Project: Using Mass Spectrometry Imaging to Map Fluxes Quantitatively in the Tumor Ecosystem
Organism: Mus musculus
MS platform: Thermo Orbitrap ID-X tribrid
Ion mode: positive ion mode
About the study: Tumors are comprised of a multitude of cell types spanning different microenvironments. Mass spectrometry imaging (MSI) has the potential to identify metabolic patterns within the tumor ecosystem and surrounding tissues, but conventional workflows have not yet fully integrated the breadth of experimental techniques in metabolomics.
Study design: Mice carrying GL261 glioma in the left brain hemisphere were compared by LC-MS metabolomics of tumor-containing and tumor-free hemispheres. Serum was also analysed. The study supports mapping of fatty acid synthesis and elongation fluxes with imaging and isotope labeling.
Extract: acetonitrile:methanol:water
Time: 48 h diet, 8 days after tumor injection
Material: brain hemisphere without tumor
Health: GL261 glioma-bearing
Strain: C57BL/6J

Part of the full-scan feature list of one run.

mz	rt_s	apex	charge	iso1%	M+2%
411.030	460	9.3e3	-	-	-
587.099	460	8.7e3	-	-	-
592.116	460	8.2e3	-	-	-
586.096	460	7.8e3	-	-	-
422.036	460	7.7e3	-	-	-
590.109	460	7.2e3	-	-	-
593.119	460	5.4e3	-	-	-
589.105	460	4.6e3	-	-	-
405.010	462	6.7e4	1	15	6
413.037	462	1.1e4	-	-	-
369.073	462	1.1e4	-	-	-
585.093	462	1.1e4	-	-	-
412.033	462	9.9e3	-	-	-
106.053	462	7.2e3	-	-	-
295.143	462	6.9e3	-	-	-
408.020	462	6.8e3	-	-	-
89.060	462	6.3e3	-	-	-
129.066	462	3.9e3	-	-	-
291.130	464	7.4e4	-	-	-
292.133	464	6.0e4	-	-	-
293.137	464	3.0e4	-	-	-
727.123	464	2.9e4	1	29	32
732.140	464	2.1e4	1	64	57
294.140	464	1.6e4	-	-	-
408.029	464	1.5e4	-	-	-
373.095	464	1.3e4	-	-	-
464.025	464	1.1e4	-	-	-
402.021	464	1.1e4	-	-	-
389.057	464	1.0e4	-	-	-
749.104	464	9.0e3	-	-	-
447.059	464	8.9e3	-	-	-
103.075	464	6.0e3	-	-	-
111.055	464	5.5e3	-	-	-
522.009	464	5.3e3	-	-	-
665.583	464	5.2e3	-	-	-
240.142	464	4.3e3	-	-	-
214.099	464	4.2e3	-	-	-
141.051	464	3.0e3	-	-	-
263.054	464	2.6e3	-	-	-
152.055	466	3.9e4	-	-	-
372.092	466	3.1e4	-	-	-
391.064	466	3.1e4	1	42	-
442.043	466	2.2e4	-	-	-
364.055	466	2.1e4	-	-	-
190.107	466	1.7e4	-	-	-
390.061	466	1.1e4	-	-	-
145.134	466	1.1e4	-	-	-
152.054	466	1.1e4	-	-	-
430.105	466	1.0e4	-	-	-
74.096	466	9.9e3	-	-	-
393.071	466	9.4e3	-	-	-
540.029	466	7.4e3	-	-	-
155.067	466	6.7e3	-	-	-
131.118	466	6.4e3	-	-	-
133.080	468	2.4e4	-	-	-
105.074	468	2.3e4	-	-	-
158.154	468	2.1e4	-	-	-
142.026	468	1.2e4	-	-	-
431.109	468	1.1e4	-	-	-
88.076	468	8.9e3	-	-	-
100.076	468	8.1e3	-	-	-
427.095	468	8.1e3	-	-	-
433.115	468	7.0e3	-	-	-
429.102	468	4.8e3	-	-	-
198.124	468	3.4e3	-	-	-
127.073	470	3.7e4	-	-	-
202.180	470	1.9e4	-	-	-
112.050	470	1.8e4	-	-	-
432.112	470	1.4e4	-	-	-
106.086	470	1.4e4	-	-	-
170.092	470	1.3e4	-	-	-
346.126	470	1.0e4	-	-	-
123.100	470	8.3e3	-	-	-
116.071	470	7.3e3	-	-	-
543.100	470	5.9e3	-	-	-
163.061	470	4.9e3	-	-	-
543.991	470	4.5e3	-	-	-
132.065	470	3.4e3	-	-	-
114.055	470	2.8e3	-	-	-
213.073	472	1.9e4	-	-	-
138.091	472	1.8e4	-	-	-
95.060	472	1.3e4	-	-	-
220.925	472	1.2e4	-	-	-
121.086	472	1.2e4	-	-	-
123.964	472	8.8e3	-	-	-
185.077	472	8.3e3	-	-	-
158.081	472	3.2e3	-	-	-
242.907	472	3.1e3	-	-	-
173.081	472	3.1e3	-	-	-
98.060	472	2.8e3	-	-	-
83.060	474	3.2e4	-	-	-
278.125	474	2.2e4	-	-	-
282.114	474	1.8e4	-	-	-
98.984	474	1.8e4	-	-	-
280.107	474	1.3e4	-	-	-
339.014	474	1.1e4	-	-	-
84.044	474	9.9e3	-	-	-
157.074	474	5.6e3	-	-	-
298.902	474	3.1e3	-	-	-
365.207	474	2.8e3	-	-	-
283.019	475	3.3e4	-	-	-
173.478	475	2.1e4	-	-	-
243.074	475	1.7e4	-	-	-
828.256	475	1.5e4	-	-	-
304.102	475	1.4e4	-	-	-
709.648	475	1.2e4	-	-	-
305.001	475	1.2e4	-	-	-
150.067	475	1.0e4	-	-	-
303.098	475	9.5e3	-	-	-
145.134	475	9.3e3	-	-	-
305.105	475	8.6e3	-	-	-
360.996	475	8.5e3	-	-	-
302.095	475	8.2e3	-	-	-
265.056	475	8.1e3	-	-	-
120.065	475	7.6e3	-	-	-
199.180	475	5.8e3	-	-	-
128.071	475	5.6e3	-	-	-
87.063	475	5.1e3	-	-	-
375.114	475	5.0e3	-	-	-
145.097	475	4.1e3	-	-	-
194.117	475	4.1e3	-	-	-
300.891	475	4.0e3	-	-	-
621.444	477	1.9e4	-	-	-
74.096	477	1.5e4	-	-	-
512.016	477	1.3e4	-	-	-
263.087	477	1.3e4	-	-	-
128.954	477	1.1e4	-	-	-
828.591	477	8.2e3	-	-	-
188.070	477	7.1e3	-	-	-
116.070	477	6.1e3	-	-	-
278.063	477	5.9e3	-	-	-
267.057	477	5.7e3	-	-	-
90.021	477	5.3e3	-	-	-
159.113	477	4.3e3	-	-	-
84.081	477	3.5e3	-	-	-
138.066	477	3.3e3	-	-	-
513.020	479	3.7e4	1	33	20
709.935	479	3.2e4	-	-	-
709.792	479	2.7e4	-	-	-
710.078	479	2.3e4	-	-	-
529.985	479	1.6e4	-	-	-
511.013	479	1.1e4	-	-	-
529.972	479	1.1e4	-	-	-
131.118	479	8.6e3	-	-	-
535.002	479	7.2e3	-	-	-
749.099	479	6.9e3	-	-	-
164.930	479	6.5e3	-	-	-
242.638	479	6.3e3	-	-	-
534.989	479	5.6e3	-	-	-
250.051	479	5.3e3	-	-	-
551.967	479	4.3e3	-	-	-
139.018	479	3.5e3	-	-	-
242.642	481	4.6e4	-	-	-
234.077	481	2.8e4	-	-	-
828.090	481	1.8e4	3	84	-
710.364	481	1.7e4	-	-	-
827.922	481	1.2e4	2	131	-
111.075	481	8.1e3	-	-	-
744.083	481	7.3e3	-	-	-
160.097	481	6.3e3	-	-	-
97.991	481	4.4e3	-	-	-
239.135	481	2.6e3	-	-	-
104.071	483	5.7e4	-	-	-
93.045	483	2.6e4	-	-	-
259.042	483	2.1e4	-	-	-
205.118	483	1.6e4	-	-	-
249.072	483	1.6e4	-	-	-
95.060	483	1.3e4	-	-	-
90.091	483	1.0e4	-	-	-
89.060	483	6.1e3	-	-	-
107.060	483	6.0e3	-	-	-
827.754	483	6.0e3	-	-	-
306.093	483	5.7e3	-	-	-
91.054	483	5.1e3	-	-	-
621.067	483	4.9e3	-	-	-
238.038	485	2.6e4	-	-	-
103.131	485	1.3e4	-	-	-
114.091	485	1.2e4	-	-	-
121.086	485	9.7e3	-	-	-
275.037	485	6.5e3	-	-	-
103.075	485	6.4e3	-	-	-
230.964	485	5.2e3	-	-	-
269.107	485	5.1e3	-	-	-
142.026	485	3.0e3	-	-	-
828.922	485	2.9e3	-	-	-
115.123	485	2.8e3	-	-	-
335.107	487	7.7e4	-	-	-
150.067	487	7.3e4	-	-	-
315.131	487	7.1e4	-	-	-
334.103	487	7.0e4	-	-	-
331.093	487	6.9e4	-	-	-
309.111	487	6.9e4	-	-	-
337.113	487	6.7e4	-	-	-
311.118	487	6.6e4	-	-	-
316.135	487	5.8e4	-	-	-
330.090	487	5.1e4	-	-	-
333.100	487	5.1e4	-	-	-
308.108	487	4.9e4	-	-	-
338.117	487	4.7e4	-	-	-
640.201	487	4.7e4	-	-	-
